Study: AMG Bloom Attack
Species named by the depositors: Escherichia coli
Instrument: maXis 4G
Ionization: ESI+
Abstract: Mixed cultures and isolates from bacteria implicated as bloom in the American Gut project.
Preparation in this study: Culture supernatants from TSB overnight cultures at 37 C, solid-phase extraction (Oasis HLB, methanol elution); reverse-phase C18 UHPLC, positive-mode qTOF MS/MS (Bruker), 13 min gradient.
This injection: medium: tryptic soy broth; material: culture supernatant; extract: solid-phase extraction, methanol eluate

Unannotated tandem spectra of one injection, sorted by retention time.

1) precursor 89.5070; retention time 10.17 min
Ion m/z,int
87.0040,999
77.9988,49
86.0056,31

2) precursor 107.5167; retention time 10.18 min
Ion m/z,int
86.0055,999
95.0112,637
87.0037,618
96.0129,317
104.0174,183
97.9356,131
82.9975,125
105.0157,115
87.1230,102
95.9921,90
89.9401,80
97.8681,61
104.0356,58
88.9284,48

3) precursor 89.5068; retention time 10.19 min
Ion m/z,int
87.0039,999
77.9976,50
86.0059,38

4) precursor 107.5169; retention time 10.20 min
Ion m/z,int
86.0072,999
87.0039,995
96.0084,525
95.0121,197
77.9963,176
104.0357,113
75.8876,105
97.9505,92
103.9402,84
88.9269,76
92.9464,71

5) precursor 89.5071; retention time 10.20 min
Ion m/z,int
87.0039,999
77.9991,83
86.0060,70

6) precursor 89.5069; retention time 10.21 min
Ion m/z,int
87.0038,999
86.0065,76
77.9990,54
88.0046,25

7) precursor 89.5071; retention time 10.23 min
Ion m/z,int
87.0043,999
77.9992,35
86.0055,25

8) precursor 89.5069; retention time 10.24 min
Ion m/z,int
87.0041,999
77.9986,69
86.0056,35

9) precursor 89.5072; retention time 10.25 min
Ion m/z,int
87.0041,999
86.0055,68
77.9987,33

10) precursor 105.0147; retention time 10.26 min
Ion m/z,int
99.0266,999
79.0521,902
88.9345,676
96.0097,403
103.0293,403
86.9366,371

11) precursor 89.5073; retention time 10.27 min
Ion m/z,int
87.0041,999
86.0066,72
77.9985,45

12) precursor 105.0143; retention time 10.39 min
Ion m/z,int
103.0566,999
78.0437,491
79.0531,423
79.0420,372
98.9967,355

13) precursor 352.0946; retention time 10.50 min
Ion m/z,int
329.0783,999
289.0684,174
98.0933,170
315.0621,166
287.0525,158
193.1153,137
267.0416,137
336.8550,137
178.0053,133
195.0165,133
140.0003,124
331.8236,124
193.0021,120
196.9474,120
257.0317,116
285.0923,116
349.1125,116
273.8512,112
332.0674,112
278.8969,108
307.0673,108
227.1789,104
136.9844,100
170.0958,100
281.0512,100
287.0235,100
296.3621,100
318.0815,100

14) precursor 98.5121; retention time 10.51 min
Ion m/z,int
96.0098,999
87.0046,662
90.9457,96
95.0114,72
77.9975,50
88.9539,50
90.9342,50
96.1010,24

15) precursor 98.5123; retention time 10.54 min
Ion m/z,int
96.0100,999
87.0039,831
97.0069,115
86.0068,105
87.0977,59

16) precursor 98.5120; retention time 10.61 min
Ion m/z,int
96.0097,999
87.0033,844
78.0009,147
95.0082,65
81.9382,49
88.9422,37
90.9528,37

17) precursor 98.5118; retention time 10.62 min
Ion m/z,int
96.0099,999
87.0040,760
97.0091,87
86.9831,81
78.0005,66
88.0034,54
89.8723,54
86.0044,52
88.9594,44
86.9658,39
90.9472,39
87.0843,25

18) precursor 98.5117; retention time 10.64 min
Ion m/z,int
96.0092,999
87.0034,875
86.0024,128
96.0824,100
95.0088,65
86.9058,61
77.9990,57
96.0344,54

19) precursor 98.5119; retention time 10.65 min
Ion m/z,int
87.0043,999
96.0095,905
88.0059,58
91.8704,58
90.9491,48

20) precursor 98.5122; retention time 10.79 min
Ion m/z,int
87.0046,999
96.0071,415
77.9955,78
90.9473,51

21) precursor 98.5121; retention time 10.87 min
Ion m/z,int
87.0042,999
96.0088,798
77.9971,208
97.0088,205

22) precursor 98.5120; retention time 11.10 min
Ion m/z,int
96.0089,999
87.0035,608
95.0060,126
86.0091,112
90.9451,98

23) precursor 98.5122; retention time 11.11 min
Ion m/z,int
96.0088,999
87.0036,129
96.0709,49
89.0087,38

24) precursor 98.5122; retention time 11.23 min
Ion m/z,int
96.0098,999
87.0040,525
90.9470,223
96.9993,104
78.0033,99

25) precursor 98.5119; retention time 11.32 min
Ion m/z,int
96.0090,999
87.0021,692
77.0059,145
90.9482,110
82.9922,53

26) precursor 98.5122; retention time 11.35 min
Ion m/z,int
87.0042,999
96.0085,946
86.0091,134
76.9986,74
90.9477,74
74.9389,46

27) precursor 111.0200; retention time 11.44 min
Ion m/z,int
96.0099,999
87.0043,658
97.0092,286
106.0150,179
105.0144,146
99.0152,142
88.0055,68
108.9570,54
99.9505,46
107.0110,43
87.0746,29
88.9532,28
108.0048,27
109.0193,25
81.9350,24
98.0090,24
101.0088,24

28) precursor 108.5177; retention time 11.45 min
Ion m/z,int
87.0047,999
96.0089,983
105.0153,470
86.0051,342
77.9982,150
90.9065,113
80.9439,79
106.0171,50

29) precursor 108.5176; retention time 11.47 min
Ion m/z,int
96.0094,999
87.0043,664
78.0002,199
86.0052,183
105.0155,101
99.0138,51
99.9497,48
95.0076,40
98.0148,32
77.0037,29
97.9773,22

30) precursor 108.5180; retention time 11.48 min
Ion m/z,int
87.0041,999
96.0093,798
77.9908,67
88.0040,63
98.0136,60
105.0147,60
86.0057,58
97.0113,21
